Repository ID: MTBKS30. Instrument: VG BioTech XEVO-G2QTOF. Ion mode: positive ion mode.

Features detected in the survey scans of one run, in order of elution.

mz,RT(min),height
227.201,9.06,1.5e2
171.152,9.06,1.3e2
169.978,9.06,1.5e2
141.982,9.06,1.4e2
186.984,9.07,2.6e2
186.974,9.07,1.5e2
115.962,9.07,1.2e2
141.978,9.07,1.1e2
335.194,9.08,1.6e2
91.500,9.08,1.5e2
153.124,9.08,1.2e2
223.988,9.08,1.5e2
171.148,9.08,1.3e2
163.040,9.09,1.7e2
284.334,9.09,2.3e2
158.962,9.09,2.0e2
281.247,9.09,1.7e2
94.045,9.09,1.4e2
142.122,9.10,3.1e2
130.049,9.10,2.4e2
190.957,9.10,1.4e2
255.229,9.10,1.3e2
478.284,9.10,2.9e2
279.227,9.10,2.1e2
195.991,9.10,1.7e2
520.326,9.10,3.1e2
284.914,9.11,1.4e2
227.199,9.11,1.2e2
147.930,9.11,1.2e2
449.111,9.11,1.3e2
297.242,9.12,1.9e2
131.533,9.12,1.8e2
141.981,9.12,1.4e2
169.976,9.12,1.2e2
114.016,9.12,1.4e2
284.904,9.12,1.4e2
149.931,9.13,1.2e2
139.983,9.13,1.5e2
182.960,9.13,1.2e2
353.207,9.14,1.2e2
102.033,9.16,1.6e2
148.063,9.16,1.5e2
147.929,9.17,1.6e2
281.251,9.17,1.5e2
143.960,9.17,1.1e2
186.982,9.17,2.9e2
101.071,9.17,1.3e2
91.501,9.18,2.5e2
200.199,9.18,2.1e2
353.260,9.18,1.4e2
241.218,9.18,1.4e2
158.962,9.19,2.5e2
188.956,9.19,1.6e2
149.929,9.19,1.2e2
355.105,9.19,1.1e2
140.994,9.20,2.1e2
142.116,9.20,1.8e2
141.981,9.20,1.6e2
279.235,9.20,1.4e2
284.911,9.20,1.3e2
130.052,9.20,2.4e2
167.997,9.20,1.2e2
132.530,9.21,1.3e2
200.205,9.21,1.1e2
255.229,9.21,1.8e2
91.505,9.22,2.4e2
131.535,9.22,1.6e2
190.952,9.23,1.2e2
147.932,9.23,1.1e2
131.533,9.23,2.3e2
188.956,9.23,2.2e2
163.039,9.24,2.1e2
255.233,9.24,2.1e2
195.992,9.24,1.2e2
156.993,9.24,2.0e2
188.959,9.24,1.5e2
114.018,9.24,1.4e2
153.124,9.24,1.2e2
110.020,9.25,2.4e2
148.059,9.25,1.8e2
101.069,9.25,1.2e2
141.978,9.26,1.2e2
281.245,9.26,3.0e2
130.048,9.26,3.0e2
102.033,9.26,1.7e2
279.238,9.26,1.6e2
186.978,9.27,2.4e2
151.034,9.28,1.2e2
147.078,9.28,1.1e2
195.993,9.28,1.8e2
147.932,9.28,1.6e2
163.038,9.29,2.4e2
109.520,9.29,1.2e2
521.346,9.29,3.3e2
186.984,9.29,2.5e2
153.127,9.30,1.1e2
223.989,9.30,2.0e2
101.069,9.30,1.5e2
521.354,9.31,1.6e2
113.018,9.31,3.3e2
142.128,9.34,1.4e2
110.024,9.34,1.3e2
132.533,9.34,1.2e2
163.035,9.35,3.1e2
142.124,9.35,2.8e2
281.241,9.35,2.0e2
158.960,9.35,2.0e2
224.164,9.35,1.5e2
188.956,9.35,1.4e2
85.075,9.35,1.2e2
114.015,9.36,1.2e2
253.216,9.36,1.2e2
148.057,9.37,1.1e2
142.121,9.38,3.1e2
102.034,9.38,1.9e2
255.237,9.38,1.5e2
281.250,9.38,1.7e2
153.127,9.38,1.4e2
131.533,9.39,2.8e2
91.507,9.39,2.6e2
520.328,9.39,1.3e2
284.905,9.39,1.3e2
156.988,9.39,1.3e2
147.074,9.40,1.1e2
279.233,9.40,2.2e2
158.964,9.40,1.7e2
130.050,9.40,1.4e2
101.073,9.41,1.5e2
176.089,9.41,1.2e2
176.093,9.41,1.2e2
94.043,9.42,1.6e2
255.231,9.42,1.5e2
188.956,9.42,1.5e2
140.990,9.42,1.4e2
142.989,9.42,1.2e2
91.507,9.43,1.4e2
171.148,9.43,1.4e2
223.988,9.43,2.0e2
163.040,9.43,1.7e2
182.962,9.43,1.3e2
186.979,9.43,3.5e2
110.020,9.43,2.0e2
112.516,9.43,2.0e2
99.513,9.43,1.3e2
255.235,9.44,2.3e2
297.246,9.44,1.8e2
142.126,9.44,1.8e2
151.038,9.44,1.8e2
149.930,9.45,1.8e2
224.166,9.45,1.3e2
89.507,9.45,1.3e2
185.986,9.45,1.3e2
158.961,9.47,1.9e2
112.519,9.47,3.1e2
142.121,9.47,2.6e2
156.986,9.47,1.3e2
195.991,9.47,2.0e2
213.184,9.47,1.2e2
130.049,9.48,1.8e2
188.960,9.48,1.7e2
102.033,9.48,1.8e2
255.231,9.51,2.1e2
94.045,9.51,2.1e2
163.037,9.51,1.7e2
128.106,9.51,1.2e2
147.931,9.51,1.8e2
279.226,9.51,1.6e2
91.009,9.51,1.2e2
148.060,9.52,1.9e2
85.077,9.52,1.2e2
141.983,9.53,2.2e2
142.990,9.53,1.2e2
279.235,9.54,2.2e2
165.983,9.54,1.1e2
131.534,9.55,3.2e2
163.040,9.55,2.7e2
279.230,9.55,1.8e2
149.932,9.55,1.2e2
142.123,9.55,2.8e2
186.978,9.55,2.7e2
156.990,9.55,2.0e2
110.022,9.55,1.7e2
188.956,9.55,1.2e2
182.961,9.56,1.6e2
224.162,9.56,1.3e2
297.241,9.57,2.2e2
110.020,9.57,1.9e2
91.502,9.57,1.5e2
153.128,9.57,1.3e2
354.410,9.57,2.1e2
101.069,9.57,1.8e2
190.959,9.57,1.3e2
256.912,9.58,2.0e2
148.061,9.58,1.7e2
169.976,9.59,1.5e2
149.928,9.59,1.4e2
355.417,9.59,1.4e2
354.404,9.59,2.3e2
130.053,9.59,1.7e2
171.150,9.59,1.3e2
132.533,9.59,1.2e2
94.045,9.60,1.8e2
147.929,9.60,1.7e2
223.987,9.60,2.2e2
91.504,9.61,2.9e2
151.036,9.61,1.4e2
99.511,9.61,1.3e2
182.958,9.61,1.2e2
281.258,9.61,1.1e2
255.234,9.61,3.1e2
354.415,9.61,2.6e2
188.956,9.61,1.6e2
224.166,9.61,1.4e2
102.033,9.62,1.3e2
143.959,9.62,1.2e2
190.957,9.63,2.1e2
279.236,9.63,1.6e2
195.986,9.63,1.1e2
147.930,9.63,1.3e2
163.037,9.63,2.4e2
224.162,9.63,1.6e2
160.095,9.65,1.2e2
171.146,9.65,1.4e2
142.989,9.65,1.2e2
281.250,9.66,1.8e2
130.045,9.68,1.3e2
156.990,9.69,1.9e2
158.962,9.69,2.4e2
141.984,9.69,2.4e2
131.534,9.69,1.7e2
141.982,9.71,2.6e2
281.246,9.71,2.4e2
130.049,9.71,2.2e2
147.931,9.71,1.4e2
148.059,9.71,2.1e2
94.047,9.71,1.1e2
182.966,9.72,1.4e2
283.259,9.72,1.2e2
297.240,9.72,1.4e2
335.198,9.73,1.6e2
223.992,9.73,1.3e2
284.914,9.73,1.3e2
110.019,9.74,2.6e2
281.239,9.74,1.4e2
255.229,9.74,2.3e2
297.246,9.74,1.2e2
101.070,9.75,1.6e2
195.989,9.76,1.3e2
188.961,9.76,1.2e2
279.227,9.77,1.9e2
148.059,9.77,1.7e2
176.091,9.77,1.3e2
140.995,9.77,1.9e2
156.990,9.77,1.8e2
160.981,9.77,1.4e2
99.512,9.77,1.2e2
284.909,9.77,1.4e2
91.504,9.78,3.0e2
188.956,9.78,1.8e2
132.531,9.78,1.3e2
102.034,9.79,1.3e2
454.290,9.79,3.5e2
153.125,9.79,1.2e2
158.988,9.79,1.2e2
130.048,9.80,2.2e2
94.045,9.80,2.0e2
297.241,9.80,1.7e2
454.297,9.80,3.5e2
279.233,9.80,1.9e2
163.042,9.81,1.6e2
141.984,9.81,1.9e2
283.262,9.81,1.8e2
182.961,9.81,1.4e2
85.075,9.81,1.3e2
90.512,9.82,1.6e2
148.061,9.82,1.4e2
114.019,9.82,1.2e2
158.959,9.82,1.2e2
143.960,9.82,1.2e2
279.230,9.82,1.9e2
147.931,9.82,1.9e2
141.981,9.83,1.9e2
102.033,9.83,1.4e2
190.956,9.83,1.4e2
149.927,9.85,1.4e2
140.992,9.85,1.4e2
94.044,9.86,1.9e2
190.962,9.87,1.3e2
153.129,9.87,1.2e2
131.532,9.87,2.4e2
281.246,9.87,2.2e2
153.125,9.87,1.5e2
141.984,9.88,2.0e2
112.518,9.89,3.3e2
149.929,9.89,1.1e2
128.104,9.89,1.2e2
90.508,9.90,3.3e2
148.058,9.90,1.5e2
142.119,9.91,3.1e2
147.933,9.91,1.4e2
283.263,9.91,1.9e2
110.020,9.91,2.2e2
85.075,9.91,1.4e2
156.992,9.92,1.6e2
284.910,9.92,1.2e2
142.124,9.92,2.0e2
297.236,9.92,1.5e2
130.053,9.92,1.5e2
158.958,9.93,1.5e2
94.044,9.93,1.4e2
112.515,9.93,2.2e2
182.956,9.94,1.2e2
223.985,9.94,2.6e2
140.995,9.94,2.1e2
109.520,9.94,1.4e2
158.962,9.94,1.7e2
153.129,9.95,1.4e2
283.261,9.95,2.4e2
131.535,9.95,1.8e2
190.957,9.95,1.8e2
195.991,9.95,1.4e2
163.038,9.96,2.5e2
99.513,9.96,1.4e2
255.234,9.96,2.2e2
223.989,9.96,2.2e2
182.961,9.96,1.8e2
130.045,9.97,1.3e2
284.908,9.98,1.7e2
101.070,9.98,1.9e2
158.958,9.98,1.7e2
140.992,9.98,1.7e2
188.960,9.98,1.3e2
114.016,9.98,1.3e2
130.051,9.99,2.6e2
94.045,9.99,2.0e2
255.227,10.00,2.0e2
182.962,10.00,1.7e2
140.996,10.00,2.4e2
163.041,10.03,2.6e2
132.531,10.03,1.3e2
112.518,10.03,2.9e2
142.125,10.04,3.5e2
131.532,10.04,2.0e2
224.165,10.04,1.2e2
91.501,10.04,2.8e2
223.984,10.04,1.9e2
648.200,10.04,1.2e2
90.508,10.05,3.6e2
153.128,10.05,1.2e2
91.509,10.05,1.2e2
109.520,10.06,1.4e2
186.988,10.06,2.2e2
156.992,10.06,2.1e2
102.033,10.06,1.4e2
114.015,10.06,1.4e2
151.033,10.06,1.4e2
130.050,10.06,2.8e2
255.233,10.06,2.3e2
132.531,10.06,1.5e2
279.158,10.07,3.5e2
85.075,10.07,1.2e2
182.956,10.08,1.7e2
99.511,10.08,1.6e2
295.227,10.08,1.3e2
140.994,10.08,1.6e2
284.914,10.08,2.4e2
281.242,10.08,1.7e2
522.352,10.08,1.6e2
141.986,10.09,1.6e2
91.505,10.09,3.0e2
132.529,10.10,1.5e2
94.045,10.10,1.2e2
182.959,10.10,1.6e2
150.027,10.10,1.6e2
188.956,10.10,1.4e2
205.085,10.10,1.5e2
223.988,10.11,2.8e2
131.535,10.11,2.3e2
279.153,10.11,1.8e2
158.959,10.11,1.7e2
130.050,10.11,2.1e2
156.994,10.12,1.5e2
141.983,10.12,2.1e2
110.016,10.12,1.8e2
279.230,10.12,1.4e2
147.928,10.13,1.4e2
195.993,10.14,1.4e2
224.169,10.14,1.4e2
101.069,10.15,1.7e2
141.986,10.16,1.5e2
110.020,10.16,1.2e2
185.986,10.16,1.1e2
223.988,10.16,2.6e2
148.062,10.16,2.5e2
255.233,10.16,1.7e2
99.511,10.16,1.4e2
190.956,10.16,1.4e2
140.995,10.17,2.8e2
149.934,10.17,1.5e2
91.503,10.17,2.9e2
